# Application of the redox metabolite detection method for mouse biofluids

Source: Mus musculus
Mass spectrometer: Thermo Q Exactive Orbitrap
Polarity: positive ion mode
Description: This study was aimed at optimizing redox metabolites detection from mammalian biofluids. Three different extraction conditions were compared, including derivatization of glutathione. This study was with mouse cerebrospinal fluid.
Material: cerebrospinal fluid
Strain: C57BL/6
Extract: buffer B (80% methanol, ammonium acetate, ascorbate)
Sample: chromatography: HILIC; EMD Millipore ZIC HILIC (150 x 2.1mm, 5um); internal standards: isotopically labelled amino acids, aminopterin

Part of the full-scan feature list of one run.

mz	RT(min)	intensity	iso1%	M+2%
497.046	8.18	1.0e5	-	-
130.159	8.21	1.1e6	-	-
185.092	8.21	8.2e4	-	-
276.144	8.23	9.0e4	-	-
162.998	8.23	8.4e4	-	-
205.068	8.33	7.4e5	-	-
139.018	8.43	8.9e4	-	-
128.953	8.46	2.8e5	-	-
74.096	8.54	3.0e6	-	-
263.073	8.56	3.1e5	7	-
219.097	8.56	1.8e5	-	-
203.066	8.56	1.6e5	-	-
225.048	8.56	8.7e4	-	-
354.076	8.56	8.3e4	-	-
292.102	8.59	1.4e5	-	-
310.113	8.61	3.9e5	14	-
332.094	8.61	2.7e5	13	-
274.092	8.61	1.6e5	11	-
441.162	8.71	1.5e6	19	3
120.065	8.71	7.7e5	5	-
125.076	8.71	4.7e5	-	-
118.079	8.71	4.3e5	-	-
102.055	8.71	1.1e5	-	-
164.029	8.71	9.0e4	-	-
156.077	8.81	3.3e6	7	-
187.070	8.81	9.8e5	-	-
178.058	8.81	6.8e5	8	-
164.085	8.81	2.2e5	-	-
110.071	8.81	1.3e5	-	-
383.115	8.81	1.1e5	-	-
177.050	8.81	1.0e5	-	-
164.091	8.81	8.6e4	-	-
165.088	8.84	4.9e6	-	-
118.079	8.84	7.0e5	-	-
114.091	8.84	5.3e5	-	-
90.055	8.86	5.3e5	7	-
132.070	8.86	1.5e5	-	-
135.101	8.89	5.0e5	-	-
132.077	8.91	4.0e7	0	-
74.096	8.91	5.1e6	-	-
203.052	8.91	4.0e6	7	-
133.080	8.91	1.5e6	2	-
234.077	8.91	8.2e5	8	-
154.059	8.91	4.2e5	-	-
244.079	8.91	3.9e5	-	-
133.074	8.91	3.5e5	-	-
136.048	8.91	2.7e5	-	-
280.091	8.91	2.4e5	-	-
114.066	8.91	2.0e5	-	-
493.349	8.91	1.4e5	37	-
521.381	8.91	1.3e5	36	-
219.026	8.91	1.1e5	-	-
180.978	8.91	1.0e5	-	-
237.196	8.91	9.5e4	-	-
250.050	8.91	8.9e4	-	-
132.082	8.94	2.3e5	-	-
94.062	8.94	1.5e5	-	-
302.070	8.94	1.3e5	-	-
306.029	8.96	1.2e5	-	-
118.079	9.01	3.7e5	-	-
391.101	9.01	2.2e5	-	-
74.096	9.04	5.5e6	-	-
169.058	9.04	1.7e6	-	-
258.109	9.04	1.3e6	10	-
131.053	9.04	6.5e5	-	-
307.026	9.04	4.8e5	8	-
231.982	9.04	4.1e5	7	-
104.071	9.04	2.4e5	-	-
132.081	9.04	1.6e5	-	-
406.029	9.04	1.1e5	-	-
390.051	9.04	9.9e4	32	-
159.998	9.06	3.3e5	-	-
348.070	9.06	2.2e5	-	-
129.066	9.06	2.0e5	-	-
147.069	9.09	1.9e5	-	-
130.043	9.09	1.5e5	-	-
148.004	9.09	1.5e5	-	-
114.091	9.14	6.2e5	-	-
144.982	9.14	3.4e5	-	-
440.976	9.14	1.6e5	-	-
147.081	9.14	1.5e5	-	-
225.053	9.14	9.1e4	-	-
74.096	9.16	6.3e6	5	-
84.044	9.16	1.3e6	-	-
126.022	9.16	1.3e6	3	5
135.101	9.16	5.6e5	-	-
169.986	9.16	4.0e5	-	-
171.076	9.16	3.1e5	11	-
149.080	9.16	2.5e5	-	-
217.129	9.16	1.5e5	-	-
130.054	9.16	1.5e5	-	-
131.047	9.16	1.2e5	-	-
365.086	9.16	9.5e4	-	-
147.082	9.19	2.4e5	-	-
130.045	9.19	2.2e5	-	-
147.068	9.19	9.6e4	-	-
316.054	9.19	9.4e4	-	-
147.123	9.19	8.3e4	-	-
338.036	9.21	1.3e5	-	-
147.076	9.24	4.3e7	6	-
130.050	9.24	3.6e7	5	1
152.032	9.24	6.5e5	7	-
101.071	9.24	4.0e5	-	-
342.139	9.24	2.7e5	-	-
162.076	9.24	1.7e5	-	-
400.033	9.24	1.3e5	-	-
146.092	9.24	1.2e5	-	-
249.108	9.24	9.3e4	-	-
169.058	9.26	7.4e6	6	-
74.096	9.26	7.1e6	-	-
151.048	9.26	1.3e6	5	-
185.032	9.26	5.8e5	7	7
148.073	9.26	3.2e5	-	-
315.127	9.26	1.8e5	-	-
226.050	9.26	1.2e5	-	-
102.055	9.26	1.2e5	-	-
210.072	9.26	1.2e5	-	-
353.074	9.26	1.1e5	-	-
147.084	9.26	1.0e5	-	-
253.964	9.26	1.0e5	-	-
337.097	9.26	1.0e5	-	-
331.092	9.26	9.4e4	-	-
130.056	9.26	8.6e4	-	-
147.028	9.26	8.2e4	-	-
191.040	9.29	1.2e6	6	-
359.091	9.29	2.2e5	-	-
130.045	9.29	2.1e5	-	-
207.014	9.29	9.2e4	-	-
337.108	9.29	8.6e4	-	-
234.077	9.31	4.0e5	8	-
213.022	9.31	1.2e5	-	-
365.105	9.44	1.2e5	-	-
74.096	9.51	6.7e6	-	-
139.018	9.51	1.2e5	-	-
132.077	9.64	5.6e5	-	-
139.123	9.64	4.7e5	9	-
102.128	9.64	2.8e5	-	-
227.114	9.64	2.7e5	9	-
146.980	9.64	1.6e5	-	-
162.076	9.64	1.5e5	-	-
111.092	9.64	1.3e5	-	-
364.121	9.64	1.2e5	-	-
220.019	9.64	1.0e5	-	-
342.139	9.64	9.0e4	-	-
113.071	9.64	8.6e4	-	-
113.107	9.66	1.5e5	-	-
198.038	9.66	9.3e4	-	-
74.096	9.69	7.8e6	4	-
154.074	9.69	8.6e5	-	-
148.060	9.69	2.9e5	-	-
106.050	9.69	2.1e5	-	-
150.014	9.69	1.5e5	-	-
136.064	9.69	1.3e5	-	-
110.057	9.69	8.6e4	-	-
114.091	9.79	4.6e5	-	-
139.055	9.84	2.1e5	-	-
198.085	9.87	3.0e5	6	-
184.073	9.87	1.9e5	-	-
183.019	9.87	1.1e5	-	-
176.103	9.94	4.3e5	8	-
135.101	9.94	4.2e5	-	-
159.076	9.94	3.5e5	6	-
144.982	9.97	2.6e5	-	-
210.035	10.06	1.4e5	-	-
166.071	10.10	1.6e6	6	-
156.077	10.10	4.9e5	6	-
241.129	10.10	4.6e5	-	-
212.043	10.10	3.6e5	-	-
74.096	10.14	5.8e6	-	-
276.118	10.14	2.5e5	-	-
132.077	10.14	1.5e5	-	-
365.105	10.14	1.3e5	17	-
144.927	10.21	1.1e5	-	-
136.950	10.21	8.9e4	-	-
128.953	10.25	7.1e5	-	-
123.040	10.25	2.3e5	-	-
232.129	10.25	9.2e4	-	-
202.922	10.28	1.3e5	-	-
186.944	10.28	9.1e4	-	-
162.929	10.32	9.8e4	-	-
114.091	10.36	4.5e5	-	-
164.067	10.36	1.3e5	-	-
249.045	10.43	3.8e5	-	-
139.018	10.43	1.4e5	-	-
271.027	10.43	1.3e5	-	-
277.139	10.47	8.2e4	-	-
244.964	10.50	1.5e5	-	-
150.998	10.54	4.0e5	-	-
222.982	10.54	2.6e5	-	-
74.096	10.61	5.0e6	-	-
203.052	10.69	8.1e4	-	-
74.096	10.87	2.9e6	-	-
252.992	10.87	8.6e5	8	-
181.008	10.87	4.7e5	-	-
482.997	10.87	2.7e5	16	-
233.149	10.87	2.0e5	-	-
476.979	10.87	1.4e5	17	-
231.011	10.87	1.1e5	-	-
504.980	10.90	9.1e4	-	-
135.101	10.94	4.0e5	-	-
